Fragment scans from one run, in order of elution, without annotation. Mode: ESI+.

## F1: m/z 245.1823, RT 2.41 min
86.097 16
199.180 21
216.092 14
229.166 9
243.113 7
245.182 100

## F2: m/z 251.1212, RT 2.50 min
161.075 20
174.997 15
193.054 20
193.078 15
222.218 14
225.039 25
229.993 14
249.003 18
251.120 100

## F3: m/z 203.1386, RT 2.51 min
79.053 28
159.968 11
167.038 10
169.103 12
197.035 16
203.136 100

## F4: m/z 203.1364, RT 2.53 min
91.957 12
141.956 15
142.120 14
159.114 12
177.976 13
178.990 10
189.048 12
203.139 100

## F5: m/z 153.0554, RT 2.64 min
93.033 96
108.078 50
125.059 100

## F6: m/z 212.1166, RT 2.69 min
143.996 9
162.005 14
168.071 9
171.992 12
195.096 24
212.117 100

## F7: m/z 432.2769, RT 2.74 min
133.084 17
140.069 6
156.973 16
177.115 34
178.110 5
189.089 9
221.076 8
243.039 4
259.127 8
261.146 15
265.163 14
273.335 4
301.125 6
315.013 8
323.184 9
324.060 7
331.104 7
371.236 8
388.089 5
412.029 10
414.237 8
415.258 100
415.679 2
416.291 9

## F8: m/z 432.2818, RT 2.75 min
89.064 4
97.028 3
133.083 5
135.100 4
177.111 3
177.120 4
221.138 4
311.191 4
321.074 6
329.068 5
371.232 4
389.916 4
391.076 3
397.260 4
415.257 100
416.255 16
417.261 2
426.169 3
432.278 67

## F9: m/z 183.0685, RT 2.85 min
95.051 25
114.959 20
123.049 19
128.068 29
131.976 17
138.030 23
140.041 22
141.954 25
147.046 17
147.119 18
148.978 33
155.068 16
159.968 100
160.967 38
174.083 26

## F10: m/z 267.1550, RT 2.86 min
151.076 10
159.081 8
163.084 10
177.092 10
189.102 10
230.110 11
231.158 9
249.109 64
249.152 3
265.134 9
267.154 100

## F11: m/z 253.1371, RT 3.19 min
207.100 11
234.142 7
237.229 16
253.140 100

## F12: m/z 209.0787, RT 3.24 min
103.055 50
149.134 56
151.107 35
153.051 28
165.161 15
169.050 47
177.051 100
178.054 42
191.149 80
192.072 9
193.154 44
194.148 38
195.074 29

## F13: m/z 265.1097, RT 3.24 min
131.971 10
135.117 17
145.065 28
168.070 30
172.016 20
172.995 27
174.062 13
175.033 12
180.015 22
188.009 19
190.060 35
194.903 4
203.076 21
205.086 100
206.090 16
209.120 19
209.226 5
217.082 31
218.090 19
231.208 18
235.103 24
247.096 29
248.149 19

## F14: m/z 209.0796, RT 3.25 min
93.078 4
128.107 13
133.093 2
143.994 12
145.018 11
150.059 12
153.095 20
161.900 10
163.072 16
165.131 13
167.121 4
168.083 16
177.056 66
178.055 18
181.085 11
189.079 10
189.106 8
191.022 8
191.066 18
191.142 3
192.074 18
194.046 7
207.090 9
209.078 100

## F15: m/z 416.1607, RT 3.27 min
167.061 19
177.091 16
190.063 11
195.093 17
198.083 13
205.090 12
207.091 56
208.096 11
209.047 18
210.040 12
219.088 18
220.103 24
233.106 18
238.100 12
241.054 18
245.068 16
247.073 13
247.122 47
255.054 16
256.055 20
263.077 35
265.107 19
275.056 9
281.087 16
311.078 20
327.197 9
329.100 10
330.106 21
339.119 18
342.215 12
350.176 10
375.241 11
397.207 12
400.144 12
414.247 12
416.160 100

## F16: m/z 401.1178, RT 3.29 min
142.935 5
183.059 12
219.100 12
224.041 12
224.102 21
227.168 13
247.066 15
252.123 15
259.057 8
260.059 17
267.162 13
286.046 11
287.941 18
333.209 11
338.210 10
340.157 12
343.036 17
343.128 17
349.191 9
353.121 17
379.063 7
399.136 15
399.233 8
401.122 100

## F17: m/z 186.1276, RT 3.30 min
93.035 32
97.992 14
113.092 16
113.962 11
114.965 15
121.065 13
158.118 8
163.005 13
163.116 100
164.112 16
167.105 25
167.139 17
168.121 22
169.083 14
181.124 61
181.946 30

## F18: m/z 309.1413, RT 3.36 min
99.081 6
117.091 10
171.107 4
181.047 7
185.071 5
188.026 10
222.098 4
233.173 4
249.091 4
266.078 5
269.109 5
273.118 11
274.124 5
278.971 3
282.112 4
285.079 4
291.134 39
292.135 7
307.160 8
309.143 100

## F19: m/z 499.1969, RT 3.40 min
165.086 29
171.058 100
187.117 14
209.074 36
279.104 28
309.180 52
314.358 21
353.213 61
375.037 40
449.994 64
472.944 34
497.208 58

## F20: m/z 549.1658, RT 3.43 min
109.025 85
115.956 68
133.089 68
133.977 96
169.098 69
177.116 64
182.053 35
207.100 100
215.098 64
235.008 87
238.128 68
258.018 68
276.006 71
283.174 53
305.152 97
308.258 49
321.170 24
347.111 81
350.177 61
353.199 57
372.259 87
387.175 72
403.330 67
406.127 49
434.992 65
450.240 48
451.945 73
547.256 49

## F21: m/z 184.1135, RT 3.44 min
81.066 3
93.039 21
113.962 7
127.979 14
149.089 9
159.967 27
161.099 25
161.969 7
162.100 9
163.110 10
170.059 8
172.064 13
180.111 6
181.123 18
184.114 100

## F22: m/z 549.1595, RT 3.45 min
115.955 16
141.088 7
181.037 11
206.058 8
217.107 12
247.933 10
272.085 9
281.947 7
283.079 10
283.169 10
299.919 10
329.165 11
339.286 12
349.193 9
371.237 7
373.184 8
379.117 16
391.037 11
404.980 12
428.964 12
447.157 16
455.991 8
456.946 3
469.177 12
488.317 8
489.276 9
493.113 9
496.239 10
504.240 14
511.063 9
523.270 10
528.853 8
545.953 9
547.127 5
549.163 100

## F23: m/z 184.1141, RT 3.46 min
77.003 13
81.072 11
116.971 7
131.971 5
143.089 6
150.957 12
153.050 3
156.130 6
159.974 8
161.098 47
162.097 9
163.119 14
177.981 12
178.992 5
179.101 14
179.950 8
184.116 100

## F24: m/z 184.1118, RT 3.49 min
97.968 10
103.863 4
125.034 11
131.972 31
143.996 8
157.118 9
159.969 18
160.972 15
161.097 98
162.095 8
163.110 15
167.103 13
177.986 19
179.107 71
181.129 8
184.114 100

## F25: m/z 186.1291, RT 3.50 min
79.021 9
83.088 15
121.068 7
127.093 7
128.951 5
135.937 4
141.059 12
145.102 16
146.105 7
147.085 2
161.100 15
163.115 100
164.116 20
168.106 11
177.011 9
181.120 22
181.949 10
182.105 11
186.129 96

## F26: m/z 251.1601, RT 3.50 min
178.086 8
234.065 6
245.973 4
251.162 100

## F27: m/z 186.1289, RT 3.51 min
95.051 13
109.097 19
163.113 49
163.940 14
164.118 12
169.078 20
179.000 14
181.123 14
181.980 12
186.130 100

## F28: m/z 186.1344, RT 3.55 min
84.958 9
99.065 8
100.066 10
117.072 13
117.979 12
123.119 8
127.095 7
143.992 6
145.103 25
162.100 7
163.115 100
163.939 9
164.110 5
164.125 13
169.130 8
177.017 6
181.126 33
181.948 14

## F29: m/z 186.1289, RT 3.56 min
79.025 7
127.092 7
139.113 9
145.103 13
163.113 100
164.116 8
168.140 9
169.113 5
172.035 4
181.948 8
182.122 8
186.129 49

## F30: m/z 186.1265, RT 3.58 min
91.052 4
99.066 4
145.106 6
163.114 90
163.941 6
164.118 6
168.148 5
169.082 2
181.012 8
181.125 47
181.948 5
186.129 100

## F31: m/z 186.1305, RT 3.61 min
94.125 3
107.056 10
120.942 7
127.092 7
134.012 6
145.934 9
162.099 8
163.115 77
164.115 8
165.119 4
180.016 6
181.124 34
182.126 21
186.130 100

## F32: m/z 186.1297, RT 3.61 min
75.025 8
80.020 9
90.040 7
99.063 7
143.056 3
163.029 9
163.113 100
163.893 2
164.118 13
177.017 13
181.126 49
182.122 6
186.128 79

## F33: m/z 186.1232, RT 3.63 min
101.065 24
123.948 12
125.029 6
127.066 14
133.920 14
162.008 16
162.094 18
163.114 100
164.118 21
180.020 12
180.122 10
181.128 76
182.122 13
182.890 6

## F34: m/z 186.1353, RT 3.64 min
93.040 6
145.065 4
145.103 22
159.008 4
161.961 4
162.005 6
163.115 100
164.113 13
169.118 4
170.056 3
177.116 3
179.977 5
181.126 27
182.121 5
184.130 4

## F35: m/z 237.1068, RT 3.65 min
86.103 32
87.099 9
156.078 32
161.071 26
163.105 34
194.978 26
219.172 23
221.140 18
235.179 47
237.111 100

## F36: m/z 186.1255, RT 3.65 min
79.026 32
99.065 21
107.057 24
145.115 4
145.928 10
159.107 16
161.094 20
163.000 16
163.117 100
163.178 20
164.118 12
170.982 25
180.016 24
181.122 34

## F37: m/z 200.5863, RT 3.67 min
112.097 27
118.086 24
176.975 20
178.070 53
178.976 27
179.066 27
183.100 24
195.069 30
196.075 100
198.035 23

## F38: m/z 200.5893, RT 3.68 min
135.115 41
138.979 44
146.961 36
152.003 56
153.988 21
174.992 39
176.981 22
183.020 31
184.029 56
196.073 100
198.033 23

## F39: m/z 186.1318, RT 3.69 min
99.066 3
107.050 4
109.061 11
121.065 9
130.069 7
145.103 10
163.091 6
163.117 80
164.114 8
167.064 9
181.124 44
186.130 100

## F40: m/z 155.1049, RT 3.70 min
93.075 29
95.088 13
96.091 12
137.094 12
150.993 13
155.107 100

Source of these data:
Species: Homo sapiens
MS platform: maXis
Preparation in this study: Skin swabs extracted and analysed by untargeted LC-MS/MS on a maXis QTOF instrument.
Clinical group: psoriasis
Material: skin swab
Study: Skin psoriasis molecular cartography study - full data - Subject 1-22
Tags: Skin, Psoriasis
